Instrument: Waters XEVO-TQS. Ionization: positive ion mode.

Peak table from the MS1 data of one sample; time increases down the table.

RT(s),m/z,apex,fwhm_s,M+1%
1137,240.991,4.5e6,54,-
1137,140.247,4.2e6,22,-
1137,134.999,4.0e6,25,-
1137,194.716,3.9e6,51,-
1137,139.735,3.8e6,28,-
1137,167.065,3.8e6,32,-
1137,295.268,3.6e6,47,-
1137,138.263,3.5e6,35,-
1137,305.380,3.5e6,32,-
1140,354.408,4.4e6,82,-
1140,240.863,3.5e6,19,-
1144,126.742,4.5e6,25,-
1144,305.316,4.3e6,32,-
1144,165.081,4.1e6,54,-
1144,192.987,3.7e6,19,-
1144,256.224,3.5e6,38,-
1147,200.092,3.8e6,66,-
1147,122.838,3.5e6,16,-
1150,206.877,6.5e6,218,-
1150,313.189,5.8e6,174,-
1150,140.055,4.4e6,152,-
1150,224.798,3.8e6,41,-
1150,167.897,3.6e6,19,-
1153,193.179,4.5e6,38,-
1153,140.119,3.9e6,114,-
1156,227.870,5.8e6,152,-
1156,207.197,5.3e6,92,-
1156,192.859,5.2e6,38,-
1156,206.813,5.2e6,139,-
1156,239.199,4.5e6,51,-
1156,338.151,3.9e6,25,-
1156,227.742,3.8e6,54,-
1156,109.845,3.5e6,22,-
1156,349.864,3.5e6,16,-
1159,109.973,3.8e6,19,-
1162,243.295,6.9e6,228,-
1162,228.062,6.0e6,228,-
1162,206.941,5.6e6,193,-
1162,146.584,4.5e6,25,-
1162,334.311,4.2e6,38,-
